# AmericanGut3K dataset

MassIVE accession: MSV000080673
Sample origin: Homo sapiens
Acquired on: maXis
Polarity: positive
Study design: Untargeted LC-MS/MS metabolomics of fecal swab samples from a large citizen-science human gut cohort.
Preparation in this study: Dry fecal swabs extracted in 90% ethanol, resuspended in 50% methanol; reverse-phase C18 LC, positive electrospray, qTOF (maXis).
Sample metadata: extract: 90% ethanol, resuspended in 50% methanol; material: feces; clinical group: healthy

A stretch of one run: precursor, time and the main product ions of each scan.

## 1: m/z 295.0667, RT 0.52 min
132.0992; I=7.71
138.0556; I=11.11
159.0279; I=100.00
160.0287; I=8.03
178.9907; I=7.71
208.9700; I=8.03
211.1187; I=9.88
221.1279; I=12.35
248.1449; I=8.03
267.8845; I=8.03

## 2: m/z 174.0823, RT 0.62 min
84.0433; I=41.43
86.9516; I=29.26
97.9696; I=34.13
115.0710; I=30.48
118.0852; I=48.76
126.9534; I=42.67
129.0211; I=31.71
156.0702; I=31.71
161.0345; I=30.48
174.0814; I=100.00

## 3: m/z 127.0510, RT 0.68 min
84.0439; I=4.79
84.9611; I=47.34
109.0371; I=4.61
110.0259; I=14.37
127.0504; I=100.00

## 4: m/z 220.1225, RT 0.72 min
114.0552; I=5.35
115.0130; I=5.55
136.0629; I=8.72
148.0603; I=38.01
152.9673; I=6.73
161.0204; I=6.14
173.0695; I=7.13
195.9804; I=6.93
209.0192; I=5.94
220.1190; I=100.00

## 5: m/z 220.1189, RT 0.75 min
90.9746; I=3.35
111.0309; I=2.74
119.0325; I=4.06
136.0633; I=7.32
148.0597; I=10.67
175.0591; I=10.57
180.0333; I=4.78
186.0816; I=3.15
202.1100; I=4.98
220.1207; I=100.00

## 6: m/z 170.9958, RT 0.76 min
74.9547; I=42.31
84.9556; I=61.52
88.9504; I=35.89
95.0267; I=53.86
98.0600; I=20.51
148.0195; I=32.06
150.9816; I=20.51
153.0573; I=30.76
170.9982; I=100.00

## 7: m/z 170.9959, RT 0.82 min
83.0480; I=21.02
84.9595; I=100.00
100.9536; I=20.29
102.9646; I=15.94
109.9563; I=18.12
111.0510; I=21.74
125.9842; I=71.00
144.9637; I=21.74
152.9859; I=18.84
162.0051; I=20.29

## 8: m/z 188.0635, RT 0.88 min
89.9464; I=44.92
128.9507; I=37.07
145.9310; I=42.69
146.9654; I=52.81
163.9381; I=100.00
164.9709; I=35.95
170.9950; I=46.04
171.1203; I=35.95
181.9467; I=87.63
188.0599; I=100.00

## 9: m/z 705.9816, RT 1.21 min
290.9344; I=7.53
332.9436; I=6.24
455.9830; I=7.53
582.0190; I=11.61
601.0499; I=6.24
602.0246; I=11.61
623.0312; I=7.74
644.0118; I=100.00
645.0293; I=17.20
705.9803; I=57.62

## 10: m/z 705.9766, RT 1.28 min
226.9260; I=12.20
582.0205; I=10.71
602.0295; I=11.90
642.6967; I=9.52
643.8445; I=11.01
643.9370; I=16.08
644.0136; I=100.00
645.0134; I=44.95
685.9897; I=11.31
705.9837; I=90.48

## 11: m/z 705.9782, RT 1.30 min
311.9502; I=4.09
327.9746; I=5.11
338.0064; I=4.26
500.0011; I=5.45
602.0204; I=11.58
621.7377; I=4.09
644.0121; I=100.00
645.0167; I=21.46
685.9824; I=5.45
705.9789; I=54.00

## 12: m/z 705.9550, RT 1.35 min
180.7933; I=9.20
268.9233; I=7.55
331.2346; I=9.67
389.1704; I=11.32
454.8270; I=6.84
542.0084; I=9.91
602.0173; I=28.54
615.0459; I=8.49
644.0113; I=100.00
645.0167; I=13.68

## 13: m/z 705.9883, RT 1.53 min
243.9394; I=7.88
290.0062; I=6.13
384.9033; I=6.35
602.0192; I=20.13
603.0076; I=14.88
641.0229; I=6.57
644.0076; I=100.00
644.9705; I=7.22
645.0087; I=7.88
705.9875; I=38.94

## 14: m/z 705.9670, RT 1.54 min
86.0955; I=5.40
582.0523; I=6.22
602.0231; I=12.60
622.0305; I=8.18
644.0093; I=100.00
644.1672; I=4.75
645.0147; I=25.68
646.0213; I=10.15
686.6821; I=5.56
705.9758; I=57.13

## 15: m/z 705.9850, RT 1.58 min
222.9446; I=6.70
272.9330; I=7.78
332.2307; I=6.97
436.7941; I=7.24
518.0093; I=11.80
523.9735; I=7.24
602.0197; I=22.25
644.0104; I=100.00
645.0392; I=13.13
705.9838; I=46.12

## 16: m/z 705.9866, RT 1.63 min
515.3041; I=4.17
602.0397; I=12.04
640.9933; I=4.94
643.9162; I=4.17
644.0113; I=100.00
645.0174; I=11.27

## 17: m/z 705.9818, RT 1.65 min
285.9501; I=8.06
399.9816; I=12.60
431.8839; I=7.81
476.0046; I=7.06
582.0143; I=10.33
602.0253; I=12.84
622.0347; I=7.06
644.0125; I=100.00
645.0289; I=11.08
705.9800; I=27.71

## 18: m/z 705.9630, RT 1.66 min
84.0866; I=5.32
358.0446; I=5.00
414.9518; I=4.52
602.0117; I=14.67
622.0325; I=7.74
644.0090; I=100.00
645.0146; I=16.77
649.7553; I=4.68
685.9929; I=5.32
705.9733; I=43.07

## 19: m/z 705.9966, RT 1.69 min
168.0036; I=11.04
210.9196; I=9.20
254.9257; I=7.98
279.9842; I=9.20
311.9625; I=8.59
518.9738; I=9.51
644.0112; I=100.00
645.0179; I=55.22
685.9784; I=10.13
686.9705; I=9.20

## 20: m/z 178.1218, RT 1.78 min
91.0553; I=6.32
98.9997; I=7.19
119.0490; I=11.98
128.0523; I=4.14
150.0144; I=4.57
158.9626; I=6.10
159.0172; I=5.23
167.0200; I=5.45
178.1251; I=100.00

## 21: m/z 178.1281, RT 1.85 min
84.9633; I=16.78
91.0555; I=14.77
110.0662; I=14.09
119.0499; I=100.00
154.9383; I=15.44
158.0364; I=16.11
159.0854; I=12.09
159.9479; I=18.79

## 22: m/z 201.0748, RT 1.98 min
97.9943; I=8.17
128.9514; I=31.27
137.0983; I=9.58
158.9641; I=24.23
169.9282; I=8.73
176.9783; I=15.77
181.9813; I=8.17
183.1015; I=7.89
188.1230; I=8.73
201.0742; I=100.00

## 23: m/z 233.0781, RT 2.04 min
114.0576; I=20.00
128.9486; I=15.55
170.0047; I=26.67
189.0459; I=22.95
190.0945; I=15.55
194.1066; I=22.22
207.0518; I=38.51
213.9220; I=15.55
223.0579; I=28.88
231.0842; I=100.00

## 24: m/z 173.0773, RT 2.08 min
109.0634; I=10.03
127.1125; I=8.70
131.0103; I=9.03
143.9971; I=10.37
146.0360; I=10.70
149.0319; I=14.05
150.0145; I=18.40
154.0849; I=9.03
155.0310; I=10.03
173.0771; I=100.00

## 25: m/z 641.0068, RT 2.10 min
210.9048; I=42.85
217.1071; I=51.81
427.9155; I=55.37
521.9925; I=46.44
550.2960; I=55.37
563.0182; I=41.06
601.9876; I=46.44
603.0652; I=57.13
622.1093; I=44.65
641.0040; I=100.00

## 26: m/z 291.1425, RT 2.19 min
84.0438; I=9.20
187.0544; I=7.47
203.0685; I=13.79
227.0939; I=7.76
245.1187; I=7.76
246.0400; I=9.48
251.0844; I=7.47
289.1065; I=8.62
289.1534; I=8.33
291.1441; I=100.00

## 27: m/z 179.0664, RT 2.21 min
77.0015; I=14.44
97.9899; I=12.71
119.0475; I=100.00
120.0526; I=25.42
121.0614; I=12.13
122.0720; I=21.96
136.9370; I=12.13
149.0548; I=22.54
156.0483; I=19.64
156.0687; I=23.70

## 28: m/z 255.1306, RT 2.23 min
89.0596; I=24.01
123.0614; I=4.72
133.0848; I=23.75
134.0973; I=7.66
177.1143; I=7.92
197.1308; I=4.85
210.1563; I=5.11
239.1494; I=100.00
240.1545; I=11.11
255.1323; I=16.60

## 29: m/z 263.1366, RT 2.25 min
261.1320; I=100.00
263.1364; I=51.24

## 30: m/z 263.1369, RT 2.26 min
261.1308; I=100.00
263.1359; I=41.18

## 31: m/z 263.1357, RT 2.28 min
261.1303; I=100.00
263.1358; I=26.12

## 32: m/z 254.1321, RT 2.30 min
89.0591; I=29.00
103.0416; I=21.63
131.0669; I=15.06
133.0856; I=50.78
154.0490; I=5.77
177.1055; I=7.69
195.0635; I=10.89
207.1250; I=13.31
213.0281; I=5.45
239.1476; I=100.00

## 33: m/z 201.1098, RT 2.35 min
135.9445; I=8.73
137.9629; I=8.45
138.0644; I=7.32
140.9610; I=11.55
151.0419; I=10.99
174.1807; I=8.45
176.9688; I=23.94
177.9871; I=7.32
182.9579; I=9.30
201.1097; I=100.00

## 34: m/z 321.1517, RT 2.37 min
199.0804; I=4.27
222.0546; I=4.46
237.9841; I=6.60
262.0172; I=5.83
264.9750; I=5.24
303.1425; I=51.27
304.1477; I=5.63
311.8484; I=4.46
319.1384; I=43.70
321.1543; I=100.00

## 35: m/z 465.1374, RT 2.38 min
97.0646; I=6.67
155.0603; I=6.67
195.0619; I=10.50
321.0654; I=9.30
353.1290; I=7.07
362.2188; I=6.67
394.1773; I=7.88
404.1537; I=6.67
407.0297; I=7.28
465.1353; I=100.00

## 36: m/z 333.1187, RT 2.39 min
121.0840; I=10.00
136.0779; I=9.70
137.9658; I=7.35
192.1117; I=8.53
204.9803; I=7.65
231.0827; I=9.41
251.0040; I=7.94
275.0546; I=8.23
308.9179; I=7.65
333.1169; I=100.00

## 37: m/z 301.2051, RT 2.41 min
89.0598; I=24.44
133.0854; I=24.98
177.1126; I=13.94
283.1752; I=100.00
284.1790; I=12.35

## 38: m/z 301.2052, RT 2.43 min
89.0595; I=23.08
133.0857; I=25.10
177.1126; I=12.84
283.1749; I=100.00
284.1789; I=16.17

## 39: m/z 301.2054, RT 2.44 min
89.0598; I=26.05
133.0856; I=26.93
177.1121; I=14.94
283.1752; I=100.00
284.1788; I=14.14

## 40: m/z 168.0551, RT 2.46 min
82.0182; I=6.27
84.9590; I=31.18
113.0360; I=6.64
125.9913; I=15.50
139.0518; I=8.49
143.9959; I=6.09
145.0172; I=7.20
148.0592; I=7.38
151.0939; I=11.81
168.0545; I=100.00

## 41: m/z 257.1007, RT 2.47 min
89.0570; I=60.05
123.1183; I=77.55
133.0798; I=87.55
161.9216; I=82.55
214.0190; I=65.05
215.0005; I=80.05
239.1536; I=85.05
240.1544; I=62.55
241.0075; I=100.00
251.0201; I=67.55

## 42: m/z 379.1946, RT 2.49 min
197.0668; I=13.40
236.9889; I=9.80
244.0127; I=10.13
247.9315; I=9.80
265.0915; I=11.44
349.0981; I=9.15
375.9841; I=13.07
377.1412; I=21.57
377.2066; I=12.42
379.1964; I=100.00

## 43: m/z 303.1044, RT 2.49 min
136.0742; I=33.33
149.9834; I=8.96
166.0313; I=10.03
168.0470; I=51.61
169.0464; I=12.55
197.1335; I=11.83
208.0549; I=8.96
211.1552; I=17.57
269.1172; I=18.99
303.1038; I=100.00

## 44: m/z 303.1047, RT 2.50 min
135.0546; I=25.17
136.0563; I=8.16
136.0728; I=22.14
137.0834; I=22.38
168.0460; I=31.01
216.0806; I=8.62
255.2868; I=7.69
291.0643; I=10.96
301.1278; I=10.25
303.1078; I=100.00

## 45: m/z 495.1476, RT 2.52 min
183.0793; I=12.24
321.0631; I=11.34
331.0716; I=9.55
348.9318; I=10.15
357.1434; I=11.64
399.2019; I=10.45
475.0780; I=9.25
493.1623; I=13.13
493.1983; I=12.24
495.1528; I=100.00

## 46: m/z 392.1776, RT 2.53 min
149.0953; I=21.14
231.1069; I=11.11
235.0512; I=9.22
235.1418; I=9.22
247.9434; I=7.32
253.1400; I=13.28
283.1934; I=8.13
297.1573; I=7.32
312.2176; I=100.00
314.2195; I=13.01

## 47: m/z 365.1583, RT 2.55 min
319.1396; I=3.31
363.1627; I=74.46
365.1567; I=100.00

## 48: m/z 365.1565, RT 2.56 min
305.1558; I=4.83
363.1626; I=76.46
365.1577; I=100.00

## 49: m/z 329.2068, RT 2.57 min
89.0595; I=92.09
90.0631; I=7.37
133.0856; I=96.48
134.0900; I=8.50
177.1118; I=37.55
221.1387; I=8.98
239.1484; I=6.78
283.1758; I=7.83
327.2016; I=100.00

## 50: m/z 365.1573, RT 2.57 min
305.1567; I=8.52
363.1624; I=100.00
365.1584; I=19.70

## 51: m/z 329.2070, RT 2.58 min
89.0597; I=93.02
90.0629; I=8.04
133.0858; I=100.00
134.0892; I=8.63
177.1128; I=37.77
178.1151; I=8.04
221.1378; I=7.19
283.1758; I=7.50
327.2015; I=83.64
329.2069; I=6.84

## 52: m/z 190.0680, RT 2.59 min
82.0189; I=5.94
117.0409; I=9.13
120.8455; I=9.81
139.0542; I=16.66
148.0574; I=13.46
152.0574; I=13.46
161.0649; I=42.70
162.0639; I=7.31
165.0452; I=6.16
190.0683; I=100.00

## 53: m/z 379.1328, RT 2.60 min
140.0694; I=4.37
145.0182; I=5.83
233.0711; I=4.37
277.0928; I=5.31
319.1430; I=26.73
320.1389; I=4.27
345.9800; I=4.06
377.0858; I=4.58
377.1403; I=100.00
379.1358; I=67.72

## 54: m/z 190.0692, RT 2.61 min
75.0986; I=9.78
109.0999; I=5.68
146.0757; I=6.07
148.0587; I=5.68
161.0669; I=11.55
163.0269; I=8.42
165.9828; I=5.68
167.0389; I=5.68
168.0528; I=10.57
190.0679; I=100.00

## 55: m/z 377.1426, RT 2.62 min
95.0859; I=2.28
98.9775; I=3.38
162.0934; I=3.20
258.0389; I=2.28
319.1371; I=16.89
353.0398; I=2.74
359.0932; I=5.48
360.0754; I=2.47
375.1862; I=3.20
377.1416; I=100.00

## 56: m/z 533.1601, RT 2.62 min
130.0654; I=9.59
140.0662; I=9.31
335.0127; I=9.59
407.3720; I=9.04
433.2822; I=11.23
437.2350; I=100.00
438.2415; I=12.05
439.2474; I=16.16
463.0456; I=10.41
531.2047; I=10.14

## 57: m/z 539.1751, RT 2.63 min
136.0772; I=8.72
179.0123; I=10.28
238.0263; I=8.41
249.0985; I=9.03
390.0571; I=8.72
419.2141; I=13.39
483.0198; I=9.66
489.5157; I=12.15
524.0026; I=8.10
539.1718; I=100.00

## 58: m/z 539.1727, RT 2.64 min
126.0911; I=8.96
213.1674; I=9.25
263.0688; I=8.96
283.0466; I=10.69
419.2321; I=29.47
420.2300; I=13.59
425.1349; I=8.96
453.1768; I=10.69
509.9528; I=9.54
539.1771; I=100.00

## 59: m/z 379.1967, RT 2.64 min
142.9955; I=6.07
209.0437; I=6.27
215.0303; I=6.49
223.1619; I=7.32
288.8932; I=8.16
319.1469; I=7.95
347.1654; I=8.16
360.1091; I=13.18
377.1434; I=26.56
379.1931; I=100.00

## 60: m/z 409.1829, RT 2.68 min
349.1783; I=3.17
407.1891; I=59.38
409.1843; I=100.00
